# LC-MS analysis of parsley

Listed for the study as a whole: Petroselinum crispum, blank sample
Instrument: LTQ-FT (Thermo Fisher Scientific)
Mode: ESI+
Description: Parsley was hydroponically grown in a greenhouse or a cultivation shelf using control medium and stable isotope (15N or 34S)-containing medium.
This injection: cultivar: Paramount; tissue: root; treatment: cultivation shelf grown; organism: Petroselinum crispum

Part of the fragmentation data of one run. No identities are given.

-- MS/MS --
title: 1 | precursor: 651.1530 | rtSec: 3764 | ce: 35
    262.3093		7
    271.0872		100
    403.2322		2
    433.1550		4
    475.2242		3
    482.9507		1
    519.2225		52
    565.1763		5
    588.0982		1
    606.3868		1
    607.3298		1
    615.4404		1
    632.3284		4
    633.2879		4

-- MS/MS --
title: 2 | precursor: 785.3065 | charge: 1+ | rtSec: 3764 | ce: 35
    327.2836		13
    328.2721		12
    329.2703		14
    330.1679		4
    372.3353		2
    456.4482		4
    457.2532		12
    458.2880		6
    466.5469		3
    510.5574		5
    511.3279		6
    512.3121		3
    552.5046		4
    562.7051		3
    579.4092		3
    580.3729		7
    581.3939		4
    585.2628		4
    586.3005		10
    587.3463		5
    637.6764		8
    638.4960		5
    654.5739		24
    655.4643		77
    656.4396		100
    709.3585		4
    766.5715		5
    767.5148		9

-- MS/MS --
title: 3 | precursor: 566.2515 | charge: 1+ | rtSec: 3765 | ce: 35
    162.0813		2
    179.0903		6
    215.0362		4
    233.1174		5
    241.1676		3
    245.0487		2
    271.1378		3
    273.2238		9
    274.1397		6
    275.1711		10
    292.1877		2
    308.2640		2
    316.2649		12
    318.2811		2
    370.3434		2
    386.3295		3
    401.2902		26
    402.2812		2
    404.3497		20
    419.2665		29
    437.2012		5
    473.2740		20
    491.3735		4
    502.3630		3
    504.4012		4
    520.2840		3
    530.4180		3
    548.2901		100

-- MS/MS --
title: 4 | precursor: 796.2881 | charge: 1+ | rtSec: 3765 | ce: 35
    257.2385		1
    291.2200		7
    377.2270		1
    451.2998		2
    469.2075		3
    471.2246		1
    489.3626		2
    523.2956		1
    546.2682		3
    547.1563		1
    564.4133		8
    574.2408		19
    575.3455		4
    592.2432		23
    598.2632		2
    604.4586		1
    649.3358		44
    650.4675		2
    658.2982		1
    667.3082		100
    703.4733		4
    721.3198		11
    734.4132		2
    764.3752		1
    777.8076		3
    778.4534		9

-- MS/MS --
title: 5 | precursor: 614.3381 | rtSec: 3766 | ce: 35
    274.1812		7
    275.2638		7
    307.2543		9
    321.2710		7
    366.3065		6
    427.1721		12
    435.1893		14
    441.1943		6
    452.5170		9
    453.3439		12
    454.1453		6
    459.2499		21
    460.2891		10
    467.3123		35
    484.9559		21
    499.7430		6
    523.9229		7
    524.7252		6
    539.2712		11
    563.7647		9
    564.5061		9
    573.1992		8
    577.9001		9
    581.3463		23
    582.2364		22
    586.3796		8
    595.4553		49
    596.3884		100

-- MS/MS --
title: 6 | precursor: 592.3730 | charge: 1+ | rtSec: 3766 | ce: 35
    177.0566		13
    248.1533		13
    262.3297		18
    263.1583		5
    277.0357		8
    288.2194		31
    296.3041		5
    302.1986		9
    303.2397		5
    305.2407		100
    310.3316		4
    313.2692		6
    316.2557		19
    328.2217		16
    345.3157		5
    347.2875		4
    416.3834		14
    438.1459		3
    508.3908		4
    519.5167		4
    528.3203		4
    532.3951		20
    533.4243		5
    545.8002		4
    560.4492		37
    564.5820		3
    574.3017		19
    580.1904		4

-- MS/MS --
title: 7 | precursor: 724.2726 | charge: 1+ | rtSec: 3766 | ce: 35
    232.9358		9
    245.0923		9
    262.2331		4
    308.1496		100
    407.3897		5
    417.3006		11
    422.1953		4
    474.3011		5
    488.4850		4
    489.4318		5
    490.4301		12
    492.3936		11
    511.5566		4
    564.6979		5
    576.4507		4
    577.2964		12
    578.2454		11
    595.2886		55
    604.5919		4
    607.7014		5
    631.3577		4
    649.4075		21
    650.6282		7
    659.4833		13
    678.0225		4
    705.5958		17
    706.2825		34
    714.8210		5

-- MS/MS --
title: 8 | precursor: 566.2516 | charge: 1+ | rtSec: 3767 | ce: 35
    162.0121		3
    179.0229		8
    214.9708		3
    228.2346		2
    233.1414		7
    241.2633		4
    271.0664		3
    273.1769		10
    274.0996		7
    275.2674		9
    308.1547		2
    316.3275		12
    318.3115		2
    358.2065		2
    386.3859		2
    401.2179		25
    402.1675		2
    404.3170		18
    419.2094		30
    436.9409		6
    473.3848		15
    490.3795		2
    491.2927		4
    502.3644		2
    504.4484		5
    520.3168		4
    530.2135		4
    548.3166		100

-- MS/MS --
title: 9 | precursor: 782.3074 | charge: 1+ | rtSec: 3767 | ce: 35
    327.2886		15
    372.3795		1
    377.2556		1
    421.3209		1
    455.3412		8
    488.3706		1
    506.3834		1
    509.3273		6
    525.4622		1
    560.2132		1
    566.3456		2
    578.3831		7
    584.4277		6
    635.4354		8
    653.4111		100
    707.4576		2
    764.4691		5

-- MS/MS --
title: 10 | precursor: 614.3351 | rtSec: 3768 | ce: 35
    277.2308		8
    307.1778		15
    339.2463		11
    394.3032		6
    427.3405		8
    438.3344		6
    453.3365		11
    454.1542		6
    459.2012		40
    459.9531		19
    466.5715		17
    467.4192		47
    484.7836		11
    485.4732		15
    494.1667		6
    503.1340		6
    525.5314		7
    539.3585		6
    540.1761		7
    553.3648		5
    564.3510		41
    577.3565		9
    578.1985		11
    581.2264		23
    582.2662		59
    595.3891		81
    596.3171		100
    604.7938		7

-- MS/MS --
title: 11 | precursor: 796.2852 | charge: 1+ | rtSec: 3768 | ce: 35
    257.1723		1
    291.1497		7
    292.2199		2
    469.2340		4
    470.1975		1
    489.3262		3
    498.3914		1
    523.3011		3
    546.3995		3
    547.3687		2
    564.4641		3
    565.3167		2
    574.2845		23
    575.4097		11
    592.3208		19
    593.3986		8
    649.3455		45
    650.3834		19
    667.3233		100
    668.3381		47
    703.3231		2
    721.2597		13
    722.4614		4
    761.3069		1
    764.3083		3
    765.4824		1
    778.3625		14
    779.2907		8

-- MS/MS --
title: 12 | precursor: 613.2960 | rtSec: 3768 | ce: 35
    241.2565		4
    262.2555		5
    352.3780		5
    355.1531		5
    427.1638		22
    433.3200		7
    441.2307		8
    451.6591		7
    452.2822		30
    453.3607		11
    459.2350		53
    483.1130		11
    513.3702		5
    517.0530		4
    538.8203		4
    548.3171		10
    549.0816		12
    553.5542		5
    562.3071		7
    563.2980		22
    564.7007		5
    566.3933		14
    567.4609		10
    576.6113		7
    580.3188		74
    581.3519		37
    594.3361		46
    595.3419		100

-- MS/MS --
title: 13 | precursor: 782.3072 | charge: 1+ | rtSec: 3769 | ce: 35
    277.2116		1
    327.2453		15
    377.2173		2
    421.3846		1
    455.2468		7
    488.3257		1
    506.2508		2
    509.3666		5
    525.3491		1
    550.3688		1
    560.2786		1
    566.3677		2
    578.3770		5
    584.2945		5
    635.3367		8
    653.3808		100
    707.4261		3
    764.4006		5

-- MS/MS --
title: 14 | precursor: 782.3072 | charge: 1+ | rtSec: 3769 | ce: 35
    277.3065		2
    327.2144		23
    328.3270		5
    372.4443		1
    377.1940		3
    421.3211		1
    455.3823		12
    456.4039		3
    472.3158		2
    488.2698		3
    506.4099		4
    509.3250		7
    510.3936		2
    560.3774		2
    566.4144		2
    567.3828		1
    578.3669		7
    579.4869		2
    584.2690		10
    585.3063		3
    635.3948		8
    636.4936		4
    653.4191		100
    654.4362		43
    707.3748		4
    708.3392		2
    764.4138		7
    765.5125		3

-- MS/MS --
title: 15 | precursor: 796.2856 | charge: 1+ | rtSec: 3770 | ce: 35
    291.1176		7
    292.2732		2
    435.1925		2
    451.2313		2
    469.2407		5
    470.1582		2
    489.1331		4
    523.4014		2
    546.3094		3
    547.3594		2
    564.2872		4
    565.3764		2
    574.3013		20
    575.2732		10
    576.2892		2
    592.2896		19
    593.3708		9
    649.3240		38
    650.4130		23
    667.3262		100
    668.2991		57
    703.1134		2
    721.3338		11
    722.3646		6
    753.5065		2
    764.4000		1
    778.4054		12
    779.3817		10

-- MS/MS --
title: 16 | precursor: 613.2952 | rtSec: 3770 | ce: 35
    216.1211		4
    234.2829		4
    309.1119		8
    339.2963		4
    381.3007		5
    427.1094		17
    436.3467		4
    450.0477		5
    451.2944		5
    452.1859		30
    453.3774		10
    459.1803		40
    465.1853		21
    484.2440		4
    538.8668		3
    549.5924		3
    562.2501		11
    563.2836		8
    567.3852		5
    569.3298		4
    577.1923		7
    580.3635		53
    581.4153		18
    591.2522		4
    594.3461		34
    595.2528		100
    596.5003		4
    603.9492		7

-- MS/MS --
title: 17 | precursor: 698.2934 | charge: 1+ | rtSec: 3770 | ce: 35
    196.1611		5
    226.1110		8
    244.1213		23
    259.3037		2
    275.0287		2
    316.1588		3
    352.1724		3
    388.2988		14
    390.4186		2
    398.3365		2
    401.3171		5
    406.2488		2
    419.4025		4
    437.1403		4
    448.1565		2
    540.1083		2
    569.2859		7
    614.2574		3
    626.5038		3
    632.2804		6
    643.8094		2
    644.4094		14
    649.6808		3
    653.5377		2
    662.2943		22
    663.0109		3
    667.2722		2
    680.1829		100

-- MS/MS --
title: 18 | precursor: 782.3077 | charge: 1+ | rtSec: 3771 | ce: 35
    274.2258		1
    277.2672		1
    327.2320		21
    328.2823		6
    377.1887		3
    421.4333		1
    455.2820		10
    456.3762		4
    488.2598		2
    491.1900		1
    506.2499		4
    509.3051		7
    510.4229		3
    525.3667		3
    550.3242		2
    566.3010		2
    578.3318		5
    579.3930		3
    584.2711		11
    585.3439		3
    635.3464		8
    636.4149		5
    653.3795		100
    654.4034		47
    707.3400		2
    708.4285		1
    764.3917		5
    765.4662		4

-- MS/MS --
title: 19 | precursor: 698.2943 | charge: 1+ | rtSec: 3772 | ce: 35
    196.1069		12
    208.1477		3
    226.1346		9
    244.0120		29
    274.9846		2
    308.1214		2
    316.3452		2
    340.0629		2
    352.2527		3
    388.2168		9
    401.2186		6
    404.3353		3
    419.3462		5
    437.0150		3
    551.4082		3
    594.4329		2
    605.2378		2
    623.1952		2
    632.4979		12
    642.5300		3
    644.4214		15
    651.8539		4
    656.4251		2
    661.4356		2
    662.3238		19
    666.4826		3
    680.2342		100
    681.3172		3

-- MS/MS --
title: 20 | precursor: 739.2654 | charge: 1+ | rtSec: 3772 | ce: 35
    233.1931		3
    271.0572		6
    291.2677		3
    378.3860		3
    423.1727		3
    433.4127		4
    471.1010		3
    523.4471		3
    524.4425		3
    528.1979		3
    546.2678		7
    548.3962		4
    564.4671		3
    565.3893		2
    592.3705		14
    593.3408		31
    594.3420		3
    610.3017		100
    611.3176		67
    647.3071		6
    664.4587		2
    665.2933		20
    666.0103		2
    677.5583		2
    696.5388		3
    704.4057		7
    706.8940		4
    722.2280		49

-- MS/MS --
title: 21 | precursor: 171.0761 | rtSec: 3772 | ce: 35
    76.9889		3
    79.8892		2
    83.9964		5
    88.9448		77
    101.0289		1
    102.9732		1
    109.1433		12
    111.0565		12
    112.0068		6
    112.9765		8
    115.0934		2
    124.9623		4
    126.0513		5
    127.0212		3
    128.9856		22
    130.0036		100
    134.9653		6
    138.9301		3
    141.9149		1
    143.0026		30
    143.8635		1
    147.8400		1
    152.9762		56
    153.9447		11
    156.1240		3
    157.1037		1

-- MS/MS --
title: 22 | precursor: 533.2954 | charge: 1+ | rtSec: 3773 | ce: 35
    241.1598		2
    251.0898		1
    258.1699		5
    268.1481		6
    276.3209		2
    285.1799		19
    324.1841		3
    336.0176		3
    339.3242		3
    353.0501		2
    357.8504		2
    359.3423		5
    369.3627		2
    387.3306		18
    404.3947		2
    452.3514		2
    453.2742		2
    479.5760		2
    480.3824		3
    481.4091		4
    487.4332		3
    497.3858		21
    498.3399		35
    499.4045		2
    505.3444		2
    515.3723		100
    516.3564		34
    524.0276		2

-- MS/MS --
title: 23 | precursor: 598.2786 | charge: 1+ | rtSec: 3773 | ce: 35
    175.0333		1
    287.0448		1
    291.2524		4
    301.1503		3
    323.2531		10
    334.2032		2
    339.1802		1
    349.2769		1
    366.1250		13
    367.3178		3
    418.0389		1
    419.3080		2
    436.3668		2
    437.2375		12
    451.3199		15
    469.2716		100
    491.2404		1
    523.4227		10
    548.4114		15
    551.8106		1
    552.5182		1
    563.9510		1
    565.3479		7
    566.3254		16
    579.1738		4
    580.2574		14
    581.4468		1

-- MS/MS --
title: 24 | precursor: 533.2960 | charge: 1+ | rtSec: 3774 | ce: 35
    209.1744		3
    240.0868		2
    241.0120		2
    258.1580		6
    268.1606		6
    285.2657		15
    324.3930		2
    337.1448		2
    339.1523		2
    341.2620		2
    353.3025		2
    359.3273		6
    369.2864		2
    386.3838		4
    387.3005		20
    405.2852		2
    452.2751		3
    453.3647		3
    469.5096		2
    480.4400		5
    481.3696		3
    497.3976		24
    498.3673		44
    499.4057		2
    504.1324		2
    515.3510		100
    516.3972		44
    524.8976		2

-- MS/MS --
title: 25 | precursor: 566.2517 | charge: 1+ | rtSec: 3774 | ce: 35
    179.0504		6
    217.1286		4
    233.1051		4
    273.1753		3
    274.1822		11
    275.0976		8
    276.1772		9
    277.1360		5
    316.3576		4
    317.2591		5
    318.3749		9
    401.3688		4
    402.4674		13
    403.3117		13
    404.3260		3
    405.4839		9
    406.4007		12
    419.4213		4
    420.5068		11
    421.3787		31
    439.3746		6
    473.2974		3
    474.3563		6
    475.3272		12
    493.3224		7
    506.5661		5
    549.2438		44
    550.3102		100

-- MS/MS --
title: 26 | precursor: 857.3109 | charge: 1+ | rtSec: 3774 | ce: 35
    258.0864		6
    259.0475		11
    291.2390		60
    307.2272		26
    323.0934		52
    354.7390		39
    355.3686		5
    393.0770		11
    453.1906		9
    484.0848		12
    485.2636		30
    500.9216		9
    513.2336		4
    517.1281		100
    538.2632		6
    549.5164		4
    598.4947		9
    669.2702		6
    709.6060		10
    710.5200		12
    711.5213		10
    717.6097		9
    795.1485		4
    812.4367		5
    817.3493		4
    821.4052		9
    838.5258		12
    839.4112		13

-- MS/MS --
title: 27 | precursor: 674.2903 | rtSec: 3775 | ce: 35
    343.3653		16
    405.1996		19
    422.4902		14
    441.1624		11
    445.9695		11
    451.3423		15
    462.0280		15
    491.7374		14
    498.3874		23
    501.5692		18
    507.2504		15
    517.5744		14
    519.9051		16
    526.3276		35
    527.3915		51
    558.5198		13
    583.5417		11
    584.7795		11
    592.7027		35
    594.5382		59
    599.6468		12
    632.2858		13
    641.3523		24
    646.7042		18
    650.3068		16
    653.3090		24
    655.6613		100
    656.7131		34

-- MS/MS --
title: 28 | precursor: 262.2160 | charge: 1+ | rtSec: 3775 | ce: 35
    81.0707		4
    83.9274		100
    93.0984		2
    93.9922		3
    95.0267		6
    96.0562		14
    109.0188		5
    110.0185		4
    118.9530		2
    120.1459		2
    122.0006		7
    123.0361		3
    124.0921		11
    135.0510		3
    136.0871		22
    138.0524		6
    149.1025		2
    150.0545		15
    163.0197		3
    164.0400		9
    178.1442		4
    206.1714		61
    219.2482		3
    220.1727		8
    233.1482		18
    234.2529		44
    244.2538		19
    245.0515		3

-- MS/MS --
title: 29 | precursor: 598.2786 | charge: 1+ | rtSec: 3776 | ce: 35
    291.1763		4
    301.1907		1
    323.2979		11
    334.2543		1
    339.3319		1
    366.1266		11
    367.2779		3
    419.2924		4
    436.3783		2
    437.3545		10
    451.3033		12
    469.2940		100
    491.3665		1
    522.8783		2
    523.4858		8
    548.3779		15
    565.1888		4
    566.2592		13
    579.4047		3
    580.2891		10
    581.4347		1

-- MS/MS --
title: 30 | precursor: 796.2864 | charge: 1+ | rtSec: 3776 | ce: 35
    291.2161		3
    292.2744		3
    490.7102		2
    547.3737		2
    548.3716		2
    564.2939		2
    565.4097		3
    566.2837		2
    574.3700		5
    575.3206		9
    576.3336		21
    577.2531		2
    592.3306		4
    593.2946		13
    594.2551		13
    649.4598		5
    650.3371		27
    651.3643		100
    652.2693		3
    667.5614		22
    668.3780		64
    669.3167		78
    705.2827		3
    722.3119		7
    723.3099		12
    762.5229		2
    779.4075		12
    780.4188		13

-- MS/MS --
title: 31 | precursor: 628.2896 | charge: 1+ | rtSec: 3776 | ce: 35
    339.1595		2
    435.3549		8
    467.2917		23
    481.3446		1
    489.2496		1
    499.2374		3
    521.0844		2
    546.3039		2
    564.3289		39
    578.3795		5
    584.0080		1
    596.2369		100
    609.3934		4
    610.3889		5

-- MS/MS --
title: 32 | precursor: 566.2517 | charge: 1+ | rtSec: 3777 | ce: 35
    179.1199		8
    180.9789		5
    241.3036		4
    273.2278		5
    274.1429		9
    275.1666		12
    276.2076		8
    277.2938		7
    317.2339		8
    318.2852		10
    401.2758		6
    402.2408		15
    403.2736		24
    404.3365		6
    405.2895		13
    406.3412		15
    419.2697		6
    420.3362		22
    421.3805		43
    439.2519		9
    474.1786		10
    475.3692		13
    493.4030		8
    504.2811		4
    506.4315		4
    548.7158		5
    549.3364		63
    550.3181		100

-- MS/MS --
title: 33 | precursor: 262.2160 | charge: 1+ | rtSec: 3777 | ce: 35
    81.0624		4
    83.9333		100
    93.0915		3
    95.0079		7
    95.9830		14
    97.0263		2
    107.1037		4
    108.0781		3
    109.0583		6
    110.0947		3
    122.0878		9
    123.9678		15
    136.0127		21
    138.1023		7
    150.0602		21
    163.0626		4
    164.0399		11
    178.1767		5
    179.1369		2
    192.1583		2
    206.1337		81
    218.2009		9
    219.0916		3
    220.1643		13
    233.1895		18
    234.2980		48
    244.1649		19
    245.1886		4

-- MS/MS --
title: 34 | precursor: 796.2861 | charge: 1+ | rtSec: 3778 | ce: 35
    291.1018		4
    292.2319		2
    470.2991		2
    490.2933		2
    491.4016		2
    547.4280		2
    548.4182		3
    564.3207		2
    566.3505		3
    574.2079		2
    575.3585		14
    576.3133		20
    577.2988		2
    592.2562		2
    593.3232		10
    594.3945		12
    649.4167		5
    650.3904		23
    651.4166		100
    667.4365		15
    668.3541		67
    669.3157		76
    704.4297		2
    705.3866		2
    722.3608		8
    723.3373		14
    779.4007		11
    780.4339		18

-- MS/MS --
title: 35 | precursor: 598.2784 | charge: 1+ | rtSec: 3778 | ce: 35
    291.1472		3
    323.1989		7
    324.3491		1
    339.2470		1
    366.1586		10
    367.2203		4
    419.3183		2
    420.3198		1
    437.3074		9
    438.3071		2
    451.2635		9
    452.3247		3
    469.2805		100
    470.2670		22
    523.3179		9
    524.4186		3
    548.3309		14
    549.4186		4
    566.2560		10
    567.3669		3
    580.3010		10
    581.2607		4

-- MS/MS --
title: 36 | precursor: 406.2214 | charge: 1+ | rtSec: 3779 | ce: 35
    141.9922		12
    160.0127		100
    172.1049		7
    173.1493		6
    184.0117		3
    214.1522		9
    215.2001		4
    216.1474		21
    226.1199		2
    229.1865		7
    241.1917		4
    257.2414		38
    258.2252		13
    268.2789		3
    282.1342		3
    286.1954		4
    288.1192		3
    298.1458		9
    310.2067		5
    324.1847		3
    342.3048		6
    346.3331		6
    360.2605		4
    370.3376		7
    374.2925		4
    387.3343		5
    388.2952		39
    389.3089		3

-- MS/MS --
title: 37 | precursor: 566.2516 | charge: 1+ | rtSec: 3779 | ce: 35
    179.0555		8
    215.0887		5
    233.0799		5
    241.1732		5
    273.2701		11
    274.1202		8
    275.2464		11
    294.3127		3
    308.2244		3
    316.2627		11
    317.2761		3
    318.3666		3
    401.2986		20
    402.2136		8
    404.3040		18
    405.4200		5
    419.2490		31
    420.2764		9
    437.2191		6
    473.3387		15
    474.4104		4
    491.3123		5
    502.3791		3
    504.4919		6
    520.3016		3
    530.3206		4
    548.2994		100
    549.3356		28

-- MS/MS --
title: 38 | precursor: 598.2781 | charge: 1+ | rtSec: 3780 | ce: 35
    291.1893		4
    292.2505		1
    323.1956		8
    324.1774		2
    334.1315		1
    339.3463		1
    366.1835		10
    367.2396		5
    419.2176		2
    437.2074		9
    438.3386		3
    451.2671		9
    452.2661		3
    469.2781		100
    470.3267		25
    491.3527		2
    523.2759		9
    524.3298		2
    548.3333		14
    549.4446		5
    566.2071		12
    567.2365		4
    580.2806		10
    581.4078		3

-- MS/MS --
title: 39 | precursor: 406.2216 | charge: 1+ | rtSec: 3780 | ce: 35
    142.0056		13
    159.9731		100
    172.1455		6
    173.0888		6
    184.0834		2
    186.1538		3
    187.2130		3
    214.0810		9
    215.1624		5
    216.2301		15
    229.2902		6
    240.2558		2
    241.2217		5
    256.2818		3
    257.1811		37
    258.2585		10
    282.2997		3
    286.2662		3
    298.2892		11
    300.2625		2
    310.3551		6
    324.2170		4
    328.3823		2
    342.3116		8
    370.3225		8
    374.3031		3
    387.3828		5
    388.3174		36

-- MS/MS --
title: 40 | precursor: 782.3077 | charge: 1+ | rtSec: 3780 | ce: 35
    327.2267		8
    328.2200		8
    329.2667		5
    377.2564		3
    455.2379		3
    456.3580		4
    457.3145		4
    507.1304		2
    509.3801		2
    510.4172		3
    511.4210		2
    561.4811		2
    562.3489		4
    578.5187		4
    579.3813		10
    580.4815		6
    585.2138		6
    586.2044		3
    635.3637		4
    636.3506		14
    637.4606		13
    653.5841		26
    654.5324		100
    655.3975		74
    708.3567		5
    709.4622		3
    765.4145		4
    766.4724		5

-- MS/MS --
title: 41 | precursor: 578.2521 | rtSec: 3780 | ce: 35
    177.1039		26
    234.1613		6
    274.0380		12
    277.1399		6
    285.2789		52
    287.1592		37
    288.2469		14
    303.2876		8
    310.2844		6
    314.3920		22
    328.3171		9
    331.3188		13
    398.0515		5
    402.3794		6
    403.3818		9
    413.3191		52
    414.4297		7
    416.3255		18
    431.3152		39
    449.1344		20
    450.2420		13
    485.2452		25
    503.2095		8
    514.2723		5
    516.2928		8
    542.4415		8
    559.7737		28
    560.4099		100

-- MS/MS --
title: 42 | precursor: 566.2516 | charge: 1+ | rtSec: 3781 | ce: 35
    162.0704		3
    179.0315		8
    215.0457		4
    233.0346		6
    241.2087		5
    273.2164		10
    274.1492		8
    275.1223		7
    276.1751		2
    316.2310		10
    317.2524		2
    318.3472		2
    386.3214		3
    401.3039		21
    402.3658		8
    404.2925		15
    405.3083		4
    419.2195		29
    420.3567		8
    437.2909		6
    473.3425		14
    474.2905		4
    491.2567		4
    504.3732		3
    520.3310		2
    530.2885		4
    548.2808		100
    549.3998		28

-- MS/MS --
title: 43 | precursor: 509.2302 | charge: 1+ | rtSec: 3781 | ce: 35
    171.0962		3
    188.1435		1
    217.1235		21
    234.0742		2
    241.2195		10
    251.1491		3
    273.2914		4
    275.2015		23
    292.1176		8
    294.3077		2
    302.2330		2
    316.2988		5
    318.2923		3
    342.3517		2
    344.3126		2
    350.2574		1
    358.3364		3
    362.2904		9
    370.3513		2
    380.1361		2
    386.3392		3
    404.2983		24
    429.2928		2
    445.3359		5
    447.5170		4
    463.2806		8
    473.3464		3
    491.2844		100

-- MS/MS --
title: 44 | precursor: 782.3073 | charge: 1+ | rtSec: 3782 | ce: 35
    327.2393		11
    328.2760		7
    329.2814		2
    455.1408		2
    456.2975		5
    457.3301		2
    509.3427		2
    510.2786		3
    551.3204		2
    560.6816		2
    561.3859		3
    562.3459		2
    578.3220		2
    579.3160		8
    580.4219		4
    584.2543		2
    585.3299		5
    586.3397		2
    635.3398		3
    636.4079		18
    637.4207		11
    653.4832		24
    654.4553		100
    655.4073		55
    708.2687		4
    709.3495		2
    765.4626		4
    766.5219		2

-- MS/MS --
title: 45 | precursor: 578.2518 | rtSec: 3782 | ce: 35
    177.1114		32
    248.2151		7
    274.1168		9
    277.2952		6
    285.1573		56
    287.2023		25
    288.3304		18
    303.3098		7
    310.3752		4
    328.1748		7
    330.4072		4
    331.3809		6
    384.2406		4
    385.2365		6
    398.2043		8
    402.4646		14
    403.3323		5
    413.3378		61
    414.2351		8
    416.2900		15
    431.2313		43
    449.0477		18
    450.2383		17
    485.3229		25
    503.2524		10
    516.4205		9
    559.5059		13
    560.3650		100

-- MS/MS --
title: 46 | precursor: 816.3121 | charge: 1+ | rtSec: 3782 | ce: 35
    419.2590		3
    441.9147		1
    511.3879		3
    543.2291		2
    548.2028		1
    561.3690		1
    566.5716		1
    584.3327		3
    594.3874		6
    595.4720		2
    612.2211		29
    623.6743		1
    651.4920		12
    669.3896		33
    670.6193		3
    687.3551		100
    723.4057		3
    741.4362		18
    797.5559		3
    798.4554		6

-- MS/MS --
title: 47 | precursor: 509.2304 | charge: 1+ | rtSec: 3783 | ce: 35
    171.1197		3
    217.0974		20
    234.2004		2
    241.1363		9
    251.1297		2
    273.2554		3
    275.1652		20
    291.3279		3
    292.1284		8
    294.2141		2
    302.2352		2
    303.2214		2
    316.2413		4
    318.2949		3
    344.3372		2
    358.3190		3
    362.2978		9
    370.3441		2
    376.3065		2
    380.2504		2
    386.3226		5
    404.2689		25
    429.4232		1
    445.3546		5
    447.4341		3
    463.3566		9
    473.3533		4
    491.2742		100

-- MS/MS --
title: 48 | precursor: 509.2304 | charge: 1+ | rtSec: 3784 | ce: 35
    170.9849		5
    217.0699		29
    218.1611		7
    241.1183		11
    242.2374		5
    251.0884		4
    273.2113		6
    275.2135		20
    276.1543		14
    292.1635		9
    293.2664		5
    316.3405		5
    362.2297		9
    363.2172		7
    370.2665		3
    371.3918		3
    381.1847		4
    386.2643		5
    404.2194		20
    405.3792		19
    445.4240		4
    446.3684		5
    448.4166		4
    463.2125		8
    464.2900		10
    474.3983		5
    491.3362		96
    492.3204		100

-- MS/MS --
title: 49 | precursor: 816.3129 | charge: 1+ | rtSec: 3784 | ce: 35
    419.3174		4
    511.3750		3
    525.2516		1
    543.3088		2
    566.4312		2
    584.3579		3
    594.3417		12
    595.3287		2
    612.2515		27
    651.3234		12
    669.3605		37
    670.2992		4
    687.3119		100
    687.9392		1
    723.3766		3
    741.3520		10
    772.0198		1
    797.7482		4
    798.5195		9

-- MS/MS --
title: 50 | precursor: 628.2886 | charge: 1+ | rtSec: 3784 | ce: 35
    435.2098		10
    436.2339		2
    467.2302		12
    468.4038		4
    489.2834		1
    499.0014		2
    546.3505		2
    564.2799		51
    565.3483		16
    578.1660		3
    596.2435		100
    597.3473		29
    610.3792		4
    611.3608		4

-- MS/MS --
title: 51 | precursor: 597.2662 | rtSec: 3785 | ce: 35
    175.1128		10
    241.1752		3
    267.0972		4
    289.2278		3
    314.0890		2
    316.3264		2
    342.1024		4
    399.3963		2
    417.1987		4
    418.2623		2
    435.2255		47
    436.2877		11
    449.2286		13
    450.3683		5
    467.1848		46
    468.2668		12
    489.2230		18
    490.3068		6
    521.3058		9
    522.2723		6
    546.2535		3
    551.9332		2
    564.2278		100
    565.2147		61
    577.8090		2
    578.4184		15
    579.2915		13
    580.2853		2
